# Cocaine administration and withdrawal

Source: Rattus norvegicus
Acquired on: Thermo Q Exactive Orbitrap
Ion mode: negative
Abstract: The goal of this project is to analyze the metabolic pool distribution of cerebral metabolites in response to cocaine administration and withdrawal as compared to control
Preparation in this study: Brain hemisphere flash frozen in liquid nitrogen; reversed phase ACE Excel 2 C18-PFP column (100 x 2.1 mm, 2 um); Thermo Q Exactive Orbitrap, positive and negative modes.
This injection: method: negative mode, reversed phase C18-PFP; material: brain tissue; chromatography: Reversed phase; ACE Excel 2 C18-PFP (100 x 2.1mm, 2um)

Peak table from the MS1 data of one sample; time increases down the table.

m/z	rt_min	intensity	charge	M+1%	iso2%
815.4	5.01	5.6e4	1	40	13
279.2	5.03	6.3e4	1	21	-
267.2	5.03	4.7e4	1	30	-
223.2	5.04	8.6e4	1	19	-
285.0	5.04	3.8e4	1	15	-
243.2	5.05	8.4e5	1	15	2
221.1	5.06	1.7e6	1	16	-
269.2	5.06	2.3e5	1	19	-
316.2	5.06	5.4e4	-	-	-
293.3	5.06	4.5e4	-	-	-
327.2	5.07	8.1e4	1	26	-
277.1	5.08	5.6e5	1	16	-
197.2	5.08	1.4e5	1	15	-
255.2	5.08	1.3e5	1	16	-
317.2	5.08	7.5e4	-	-	-
249.2	5.10	2.2e5	1	19	-
241.2	5.12	1.1e5	1	16	-
317.1	5.13	2.4e5	1	19	-
391.4	5.13	6.8e4	-	-	-
659.3	5.13	5.3e4	1	34	-
681.3	5.13	4.0e4	1	23	-
271.3	5.14	4.1e5	1	17	-
295.3	5.14	1.8e5	1	27	-
679.1	5.14	3.9e4	-	-	-
290.2	5.14	3.7e4	-	-	-
635.3	5.14	3.1e5	1	27	7
657.3	5.14	1.4e5	1	28	-
267.2	5.15	5.5e4	-	-	-
457.3	5.15	4.2e4	1	32	17
223.2	5.16	2.2e6	1	14	-
247.2	5.17	8.3e6	1	16	2
211.2	5.17	2.3e5	1	16	-
495.0	5.17	1.4e5	1	22	11
470.8	5.17	3.7e4	1	14	14
199.2	5.18	1.2e6	1	12	1
661.3	5.18	2.9e5	1	31	-
683.3	5.18	1.4e5	1	25	-
330.4	5.18	6.5e4	-	-	-
445.2	5.20	7.1e4	1	32	-
397.2	5.21	6.4e4	-	-	-
225.2	5.22	5.5e6	1	15	2
265.2	5.22	6.5e4	-	-	-
357.0	5.22	5.6e4	1	16	-
271.1	5.22	5.4e4	-	-	-
261.3	5.22	3.8e4	1	30	-
297.2	5.23	5.5e5	1	20	-
286.2	5.23	8.9e4	1	20	-
237.2	5.23	4.8e4	-	-	-
249.2	5.24	1.2e7	1	15	2
498.7	5.24	2.3e5	1	41	-
294.9	5.24	1.4e5	-	-	-
273.2	5.24	7.8e4	-	-	-
501.2	5.24	5.8e4	1	41	22
873.3	5.24	4.5e4	-	-	-
441.4	5.24	7.0e4	1	35	-
462.3	5.24	6.0e4	-	-	-
213.2	5.25	1.3e7	1	13	1
299.3	5.25	8.7e5	1	17	-
426.9	5.25	1.1e5	-	-	-
258.9	5.25	1.1e5	1	23	-
591.4	5.25	5.2e4	1	34	-
439.3	5.25	4.9e4	-	-	-
426.1	5.25	4.2e4	-	-	-
385.0	5.26	5.5e4	1	28	-
874.5	5.26	4.7e4	-	-	-
275.2	5.27	2.0e6	1	17	-
233.1	5.27	5.8e4	-	-	-
395.0	5.28	5.3e4	-	-	-
372.9	5.28	4.8e4	1	14	-
311.2	5.28	5.6e5	1	18	8
399.0	5.28	2.5e5	1	21	-
398.3	5.28	1.3e5	-	-	-
251.2	5.29	3.0e6	1	19	-
239.2	5.29	7.0e5	1	18	-
617.3	5.29	6.4e5	1	32	-
281.3	5.29	5.9e5	1	20	-
354.8	5.29	1.9e5	1	22	-
421.3	5.30	4.7e4	-	-	-
518.4	5.30	4.0e4	1	27	-
254.4	5.30	2.0e6	1	16	-
593.3	5.30	5.8e5	1	28	-
353.3	5.30	4.4e4	-	-	-
227.2	5.31	7.2e6	1	15	1
494.2	5.31	9.1e4	-	-	-
272.9	5.31	8.3e4	-	-	-
301.2	5.32	1.8e7	1	19	2
277.3	5.32	1.3e7	1	21	3
569.3	5.32	5.5e5	1	23	10
579.7	5.32	1.9e5	1	12	8
346.5	5.32	1.1e5	1	32	-
555.9	5.32	8.0e4	-	-	-
504.8	5.32	7.9e4	-	-	-
556.7	5.32	6.2e4	-	-	-
553.9	5.33	7.3e4	-	-	-
603.7	5.33	6.8e4	1	58	-
325.2	5.33	6.9e5	1	15	-
530.5	5.33	2.7e5	-	-	-
531.1	5.33	2.5e5	1	18	-
265.3	5.33	2.0e5	1	18	6
532.0	5.33	1.6e5	-	-	-
253.2	5.34	6.5e7	1	18	2
506.9	5.34	5.8e6	1	35	5
506.1	5.34	1.3e6	-	-	-
298.9	5.34	8.2e5	1	20	-
324.3	5.34	1.4e5	-	-	-
529.6	5.34	8.6e4	-	-	-
285.9	5.34	5.0e4	-	-	-
698.9	5.34	5.0e4	-	-	-
770.3	5.34	4.8e4	-	-	-
457.4	5.34	4.7e4	-	-	-
351.0	5.34	4.5e4	-	-	-
293.3	5.34	4.4e4	1	26	-
619.3	5.35	1.3e6	1	35	-
520.3	5.35	1.4e5	1	27	-
365.6	5.35	7.9e4	-	-	-
920.9	5.35	4.5e4	-	-	-
659.5	5.35	3.8e4	-	-	-
241.2	5.35	3.1e6	1	17	2
495.1	5.35	1.3e5	1	21	-
494.4	5.35	8.3e4	-	-	-
660.6	5.35	6.5e4	-	-	-
873.0	5.35	4.5e4	-	-	-
595.3	5.36	1.7e6	1	33	9
617.2	5.36	5.5e4	-	-	-
866.2	5.36	3.7e4	-	-	-
858.5	5.37	1.1e5	1	49	-
645.8	5.37	7.0e4	-	-	-
235.1	5.37	6.0e4	-	-	-
327.2	5.37	1.8e6	1	22	-
303.2	5.38	1.8e7	1	21	3
482.4	5.38	3.9e5	1	23	-
584.0	5.38	3.8e5	1	28	7
606.1	5.38	3.6e5	-	-	-
348.8	5.38	1.2e5	-	-	-
584.8	5.38	1.1e5	1	23	-
630.6	5.38	7.6e4	-	-	-
717.8	5.38	7.2e4	-	-	-
631.8	5.38	5.1e4	-	-	-
939.2	5.38	4.7e4	-	-	-
532.8	5.38	4.2e4	-	-	-
950.5	5.38	4.1e4	-	-	-
649.7	5.38	3.8e4	-	-	-
279.3	5.39	4.5e7	1	19	2
558.9	5.39	3.2e6	1	34	5
558.2	5.39	7.2e5	-	-	-
481.3	5.39	6.3e5	-	-	-
606.8	5.39	5.3e5	1	44	-
339.3	5.39	3.5e5	1	26	9
581.6	5.39	2.4e5	-	-	-
325.9	5.39	1.4e5	-	-	-
638.4	5.39	9.8e4	1	35	-
387.0	5.39	5.6e4	-	-	-
363.1	5.39	5.0e4	-	-	-
629.7	5.39	4.7e4	-	-	-
349.1	5.39	4.6e4	-	-	-
391.7	5.39	4.2e4	-	-	-
611.1	5.39	5.4e4	-	-	-
472.2	5.39	4.2e4	-	-	-
857.5	5.40	2.2e5	-	-	-
687.6	5.40	1.5e5	1	50	16
621.4	5.40	1.0e5	1	28	-
291.3	5.40	7.6e4	-	-	-
547.8	5.40	5.2e4	-	-	-
879.4	5.40	3.9e4	-	-	-
267.3	5.41	3.3e6	1	20	3
608.6	5.41	1.4e5	1	47	-
329.3	5.41	8.7e6	1	22	-
875.3	5.41	1.5e5	-	-	-
659.7	5.41	7.4e4	-	-	-
660.8	5.41	6.8e4	1	41	-
571.4	5.41	4.8e4	-	-	-
221.2	5.42	1.6e5	-	-	-
888.2	5.42	4.9e4	-	-	-
886.9	5.42	4.1e4	-	-	-
522.3	5.42	4.5e5	1	31	9
889.2	5.42	8.0e4	-	-	-
544.3	5.42	5.4e4	1	23	-
305.2	5.43	6.4e6	1	22	3
597.3	5.43	1.9e5	1	30	-
346.3	5.43	1.0e5	-	-	-
789.9	5.43	5.6e4	-	-	-
395.3	5.43	4.3e4	-	-	-
297.3	5.43	3.8e4	-	-	-
255.2	5.44	6.4e7	1	17	2
510.9	5.44	8.7e6	1	19	4
300.9	5.44	8.0e5	1	22	-
560.7	5.44	4.4e5	-	-	-
509.7	5.44	4.1e5	-	-	-
559.7	5.44	1.3e5	-	-	-
606.9	5.44	1.1e5	-	-	-
587.1	5.44	1.0e5	-	-	-
367.7	5.44	8.3e4	-	-	-
403.4	5.44	4.6e4	-	-	-
872.9	5.44	8.1e4	-	-	-
534.5	5.44	7.2e4	-	-	-
862.1	5.44	5.1e4	-	-	-
533.4	5.44	4.1e4	-	-	-
473.4	5.45	2.1e6	1	32	6
351.3	5.45	2.3e5	1	30	10
293.3	5.45	1.5e5	1	15	-
